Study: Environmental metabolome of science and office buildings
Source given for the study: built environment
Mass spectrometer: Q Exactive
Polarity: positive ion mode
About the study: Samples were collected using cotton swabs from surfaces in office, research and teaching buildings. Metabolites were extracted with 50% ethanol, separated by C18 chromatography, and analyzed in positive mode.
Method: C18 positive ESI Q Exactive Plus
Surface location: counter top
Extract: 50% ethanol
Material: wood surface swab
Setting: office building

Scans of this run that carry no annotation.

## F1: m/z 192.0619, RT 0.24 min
x:73.0284 I:6; x:100.0242 I:9; x:105.0031 I:4; x:105.9629 I:7; x:107.9597 I:25; x:110.0086 I:5; x:110.0125 I:4; x:118.0348 I:4; x:119.0176 I:8; x:128.0191 I:100; x:129.0201 I:7; x:146.0296 I:28; x:151.0352 I:6; x:151.9494 I:6; x:169.9600 I:8

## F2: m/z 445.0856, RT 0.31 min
x:98.9750 I:8; x:144.9807 I:8; x:158.9962 I:54; x:162.9911 I:10; x:170.9962 I:32; x:177.0068 I:33; x:189.0068 I:45; x:201.0068 I:7; x:207.0173 I:11; x:219.0173 I:87; x:231.0174 I:15; x:237.0280 I:15; x:249.0278 I:37; x:265.0228 I:56; x:279.0384 I:100; x:283.0333 I:8; x:309.0487 I:26; x:339.0595 I:9

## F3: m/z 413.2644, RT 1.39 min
x:50.0363 I:6; x:123.0441 I:7; x:140.0687 I:8; x:171.0063 I:7; x:181.0493 I:12; x:184.0735 I:26; x:189.0162 I:9; x:301.1408 I:33; x:373.9579 I:6; x:409.4329 I:6; x:413.2657 I:100

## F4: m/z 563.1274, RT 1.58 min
x:158.9966 I:31; x:161.0123 I:11; x:177.0071 I:26; x:185.0119 I:22; x:201.0066 I:19; x:203.0228 I:23; x:219.0173 I:42; x:237.0272 I:41; x:295.0485 I:11; x:313.0598 I:12; x:337.0580 I:9; x:385.0786 I:11; x:403.0895 I:30; x:427.0884 I:23; x:445.1048 I:9; x:517.1227 I:100; x:535.1360 I:14; x:563.1338 I:12

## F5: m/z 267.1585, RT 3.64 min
x:69.0335 I:15; x:85.0647 I:13; x:93.0698 I:12; x:95.0855 I:12; x:97.0647 I:12; x:99.0440 I:37; x:109.0647 I:12; x:123.0802 I:16; x:149.0960 I:18; x:167.1065 I:13; x:181.1220 I:29; x:189.1273 I:18; x:191.1065 I:20; x:207.1375 I:16; x:209.1169 I:43; x:231.1378 I:24; x:249.1480 I:40; x:267.1568 I:100

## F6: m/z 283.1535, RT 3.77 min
x:89.0596 I:15; x:93.0698 I:13; x:95.0490 I:13; x:95.0855 I:16; x:99.0440 I:70; x:101.0596 I:34; x:109.0646 I:14; x:121.0283 I:28; x:137.0960 I:25; x:163.1115 I:22; x:165.0906 I:17; x:183.1014 I:33; x:205.1221 I:44; x:223.1325 I:75; x:227.1273 I:19; x:247.1325 I:56; x:265.1432 I:100; x:283.1510 I:62

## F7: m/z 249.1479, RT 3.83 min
x:81.0698 I:9; x:93.0698 I:20; x:95.0854 I:7; x:107.0853 I:8; x:109.0647 I:12; x:111.0803 I:16; x:119.0853 I:7; x:121.0648 I:8; x:147.1167 I:12; x:159.0802 I:8; x:175.0750 I:7; x:187.0750 I:7; x:189.0910 I:7; x:189.1272 I:8; x:191.1063 I:9; x:203.1429 I:7; x:231.1377 I:18; x:249.1465 I:100

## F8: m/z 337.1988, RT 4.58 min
x:71.0490 I:2; x:81.0699 I:3; x:93.0698 I:2; x:95.0853 I:2; x:99.0440 I:2; x:107.0853 I:2; x:109.0648 I:2; x:119.0852 I:2; x:121.1006 I:2; x:123.0804 I:2; x:125.0958 I:2; x:133.1011 I:2; x:149.0960 I:2; x:277.0861 I:2; x:301.1797 I:2; x:305.0803 I:2; x:319.1887 I:3; x:337.1976 I:100

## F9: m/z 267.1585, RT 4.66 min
x:81.0697 I:11; x:93.0698 I:11; x:95.0854 I:11; x:99.0438 I:15; x:107.0854 I:11; x:119.0854 I:8; x:121.1010 I:10; x:133.1010 I:10; x:147.1167 I:9; x:149.0960 I:9; x:189.1272 I:9; x:191.1067 I:12; x:207.1376 I:9; x:209.1169 I:29; x:231.1376 I:13; x:249.1476 I:23; x:249.1842 I:12; x:267.1563 I:100

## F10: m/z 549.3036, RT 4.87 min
x:89.0596 I:7; x:95.0855 I:4; x:107.0854 I:4; x:125.0960 I:6; x:133.0861 I:4; x:137.0598 I:4; x:165.0894 I:4; x:184.0739 I:4; x:227.1281 I:5; x:291.1570 I:4; x:333.1668 I:9; x:335.1824 I:9; x:391.2104 I:5; x:407.2052 I:4; x:433.2145 I:5; x:491.2607 I:5; x:531.2920 I:7; x:549.3041 I:100

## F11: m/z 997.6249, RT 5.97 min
x:259.1147 I:2; x:303.1408 I:4; x:347.1669 I:7; x:391.1930 I:9; x:393.2085 I:1; x:435.2191 I:11; x:437.2352 I:2; x:479.2454 I:11; x:481.2604 I:2; x:523.2717 I:11; x:525.2872 I:2; x:567.2974 I:10; x:569.3127 I:1; x:611.3232 I:7; x:655.3495 I:5; x:699.3751 I:2; x:743.4014 I:5; x:997.6261 I:100

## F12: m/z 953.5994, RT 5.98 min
x:259.1147 I:3; x:303.1409 I:6; x:347.1669 I:8; x:391.1931 I:10; x:393.2087 I:2; x:435.2192 I:11; x:437.2349 I:2; x:479.2455 I:11; x:481.2610 I:2; x:523.2720 I:11; x:524.2751 I:1; x:525.2880 I:2; x:567.2975 I:8; x:611.3233 I:6; x:655.3499 I:3; x:699.3754 I:9; x:700.3790 I:1; x:953.5994 I:100

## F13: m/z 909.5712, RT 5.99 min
x:259.1149 I:3; x:303.1410 I:5; x:347.1670 I:7; x:391.1933 I:9; x:393.2090 I:1; x:435.2195 I:10; x:437.2347 I:2; x:479.2455 I:11; x:481.2617 I:1; x:523.2720 I:9; x:524.2755 I:1; x:525.2866 I:1; x:567.2976 I:7; x:611.3238 I:4; x:655.3497 I:11; x:656.3539 I:1; x:657.3655 I:1; x:909.5740 I:100

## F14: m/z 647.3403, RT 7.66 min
x:89.0597 I:1; x:107.0857 I:1; x:133.0857 I:1; x:142.9384 I:1; x:239.0864 I:1; x:265.1023 I:1; x:527.3914 I:13; x:528.3951 I:3; x:567.3817 I:2; x:647.3394 I:100

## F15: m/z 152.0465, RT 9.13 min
x:78.9986 I:3; x:88.0041 I:29; x:89.0017 I:8; x:97.0094 I:5; x:100.0140 I:5; x:111.0199 I:100; x:112.0176 I:28; x:115.9637 I:7; x:133.9743 I:3; x:138.9797 I:3

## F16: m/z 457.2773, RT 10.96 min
x:59.0608 I:2; x:89.0597 I:2; x:94.0581 I:1; x:277.0421 I:1; x:457.2772 I:100

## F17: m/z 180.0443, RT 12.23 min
x:56.9650 I:90; x:70.9417 I:4; x:72.9370 I:9; x:97.9912 I:48; x:98.9611 I:7; x:111.9682 I:23; x:113.9636 I:44; x:116.0018 I:26; x:116.9717 I:100; x:129.9788 I:10; x:131.9741 I:22; x:139.0177 I:11; x:139.9642 I:6; x:139.9877 I:78; x:148.9616 I:5; x:152.9946 I:5; x:154.9900 I:12; x:157.9736 I:8

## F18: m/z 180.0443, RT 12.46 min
x:56.9650 I:31; x:70.9418 I:18; x:72.9371 I:9; x:88.9522 I:8; x:97.9913 I:15; x:111.9683 I:100; x:113.9636 I:43; x:116.0018 I:11; x:116.9718 I:41; x:129.9788 I:55; x:131.9742 I:27; x:139.9632 I:29; x:139.9880 I:25; x:147.0439 I:5; x:152.9948 I:15; x:154.9900 I:8; x:157.9737 I:44; x:157.9922 I:6

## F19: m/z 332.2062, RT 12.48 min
x:105.0335 I:9; x:113.9636 I:6; x:149.0596 I:100; x:150.0633 I:6; x:228.8739 I:8; x:236.8783 I:7; x:246.8843 I:14; x:253.8805 I:19; x:254.8878 I:9; x:264.8723 I:15; x:267.8729 I:8; x:268.8686 I:22; x:281.8744 I:7; x:282.8842 I:10; x:285.8837 I:8; x:286.8804 I:20; x:308.8983 I:9; x:309.8676 I:12
